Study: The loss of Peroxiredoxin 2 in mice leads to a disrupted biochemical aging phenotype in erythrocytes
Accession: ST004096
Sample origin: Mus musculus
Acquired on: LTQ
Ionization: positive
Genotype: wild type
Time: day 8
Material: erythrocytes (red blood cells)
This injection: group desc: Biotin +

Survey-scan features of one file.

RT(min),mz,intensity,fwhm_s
4.01,259.1,2.3e4,3
4.01,271.2,2.2e4,4
4.01,261.1,2.1e4,2
4.01,524.0,1.7e4,2
4.01,285.3,1.6e4,6
4.01,375.3,1.4e4,2
4.01,827.2,1.3e4,2
4.01,432.5,1.2e4,4
4.01,277.1,1.2e4,9
4.01,429.3,1.2e4,2
4.01,433.2,1.2e4,5
4.01,522.2,1.1e4,3
4.01,495.8,1.1e4,2
4.01,431.4,1.0e4,3
4.01,408.2,1.0e4,8
4.02,409.1,2.2e4,12
4.02,520.2,1.6e4,3
4.02,523.1,1.2e4,7
4.02,534.2,1.0e4,3
4.02,311.2,1.6e4,4
4.02,533.3,1.5e4,2
4.03,412.9,1.8e4,17
4.04,264.1,2.1e4,7
4.04,276.1,1.4e4,12
4.04,453.2,1.0e4,7
4.04,475.7,4.2e4,3
4.05,405.3,1.1e4,3
4.06,359.2,4.7e4,3
4.06,361.2,2.6e4,2
4.06,555.5,2.2e4,2
4.06,410.5,4.2e4,5
4.06,805.3,1.3e4,16
4.07,340.2,1.1e4,5
4.08,412.7,1.9e4,16
4.08,282.1,1.2e4,3
4.08,113.2,1.1e4,12
4.09,577.3,2.1e4,2
4.09,390.3,1.3e4,2
4.10,578.0,1.7e4,2
4.10,409.3,2.6e4,6
4.11,411.5,8.4e4,14
4.11,332.1,1.3e4,2
4.11,420.1,1.2e4,5
4.11,310.2,9.9e3,7
4.13,356.2,4.2e4,2
4.13,599.4,1.6e4,2
4.14,408.2,1.4e4,2
4.15,270.1,2.7e4,2
4.15,414.4,1.1e4,4
4.15,292.1,1.1e4,4
4.15,373.2,3.9e4,2
4.15,287.1,1.8e4,19
4.15,375.3,1.2e4,2
4.15,349.2,1.0e4,4
4.15,414.0,1.0e4,8
4.16,369.3,1.5e4,6
4.16,363.1,1.5e4,2
4.16,621.4,1.4e4,2
4.16,362.2,1.2e4,4
4.16,360.3,1.0e4,2
4.17,155.1,3.9e4,95
4.17,368.2,1.8e4,7
4.17,388.1,1.2e4,10
4.17,347.5,1.0e4,5
4.17,346.8,1.0e4,2
4.17,342.2,1.4e4,2
4.18,255.1,4.7e4,3
4.18,218.1,4.4e4,7
4.18,406.9,1.8e4,2
4.18,407.8,1.3e4,4
4.18,445.8,1.1e4,7
4.19,253.2,3.8e4,3
4.19,405.7,3.6e4,2
4.19,606.6,1.7e4,2
4.19,575.1,1.6e4,3
4.19,405.1,1.6e4,4
4.19,317.2,1.4e4,4
4.19,434.8,1.3e4,3
4.19,404.2,1.3e4,3
4.20,330.0,2.7e4,23
4.20,611.0,1.9e4,2
4.20,295.2,1.7e4,8
4.20,348.3,1.3e4,4
4.20,315.1,2.6e4,2
4.20,308.1,1.4e4,9
4.21,242.2,2.4e4,3
4.21,392.1,2.1e4,4
4.21,389.0,1.8e4,3
4.21,826.5,1.8e4,2
4.21,426.9,1.5e4,2
4.21,433.2,1.4e4,6
4.21,495.9,1.4e4,3
4.21,445.3,1.4e4,2
4.21,813.1,1.3e4,3
4.21,431.3,1.2e4,2
4.21,333.1,1.0e4,4
4.22,393.1,1.7e4,7
4.22,389.9,1.4e4,3
4.22,318.0,1.1e4,2
4.22,408.4,1.1e4,4
4.23,164.1,6.2e4,73
4.23,670.5,5.5e4,2
4.23,373.0,2.6e4,2
4.23,594.1,2.1e4,1
4.23,307.1,2.0e4,12
4.23,520.2,1.6e4,2
4.23,464.5,1.5e4,2
4.23,629.9,1.5e4,2
4.23,650.4,1.5e4,3
4.23,631.0,1.4e4,2
4.23,679.8,1.2e4,2
4.23,483.9,1.1e4,2
4.23,597.1,1.1e4,2
4.23,690.4,1.1e4,2
4.23,463.4,1.0e4,3
4.24,450.1,3.7e4,2
4.24,376.0,1.3e4,4
4.24,447.4,1.1e4,4
4.24,347.2,1.0e4,6
4.24,474.8,9.9e3,3
4.25,455.1,3.6e4,3
4.25,409.1,2.9e4,18
4.25,427.4,1.6e4,2
4.25,372.3,1.2e4,8
4.25,358.2,1.1e4,3
4.26,319.1,1.1e4,3
4.26,813.0,1.3e4,2
4.27,355.1,4.0e4,2
4.27,666.2,1.4e4,3
4.27,479.1,1.3e4,2
4.27,946.6,1.2e4,4
4.27,483.8,1.1e4,2
4.27,441.2,1.0e4,4
4.27,194.3,6.2e4,5
4.27,413.3,1.7e4,3
4.28,174.2,5.5e4,86
4.28,361.3,1.1e4,2
4.28,320.1,1.0e4,6
4.29,157.2,5.0e4,96
4.29,264.1,1.9e4,2
4.29,805.1,1.8e4,7
4.29,408.4,1.7e4,3
4.29,805.6,1.4e4,2
4.29,322.3,1.1e4,4
4.30,294.1,1.6e4,6
4.30,373.2,1.5e4,3
4.30,804.5,1.2e4,3
4.30,315.1,2.0e4,3
4.30,810.1,1.8e4,12
4.30,946.2,1.3e4,3
4.30,664.1,1.1e4,3
4.30,386.3,1.0e4,2
4.31,416.2,1.0e4,3
4.32,302.2,2.0e4,2
4.32,449.2,1.3e4,5
4.32,506.3,1.0e4,2
4.32,806.8,9.9e3,11
4.33,425.3,1.9e4,4
4.33,524.8,1.1e4,2
4.34,410.2,4.3e4,7
4.34,392.1,2.2e4,6
4.34,411.1,7.6e4,22
4.34,117.2,2.1e4,18
4.34,423.2,1.1e4,3
4.36,361.8,2.3e4,3
4.36,537.6,1.9e4,2
4.36,806.2,1.3e4,4
4.36,369.3,1.2e4,9
4.36,539.2,1.1e4,3
4.36,384.3,1.0e4,3
4.37,291.1,1.2e4,7
4.37,362.0,1.2e4,2
4.37,448.2,1.9e4,6
4.37,393.2,1.8e4,10
4.37,552.4,1.4e4,2
4.37,804.6,1.4e4,2
4.39,413.6,1.0e4,4
4.39,353.5,1.0e4,6
4.40,409.9,3.0e4,10
4.40,567.2,1.7e4,2
4.40,105.1,1.6e4,23
4.40,357.1,1.2e4,5
4.41,295.2,1.2e4,5
4.41,126.2,1.1e4,21
4.41,583.3,1.0e4,3
4.41,582.1,1.3e4,3
4.42,387.3,3.6e4,3
4.42,581.5,1.9e4,3
4.42,128.3,1.6e4,31
4.42,381.5,1.5e4,2
4.42,339.2,1.3e4,7
4.42,365.1,1.1e4,3
4.42,349.1,1.0e4,5
4.43,382.1,4.3e4,6
4.43,281.1,2.9e4,3
4.43,222.1,2.5e4,17
4.43,238.1,1.5e4,6
4.43,804.8,1.8e4,3
4.43,596.5,1.7e4,3
4.43,346.2,1.6e4,6
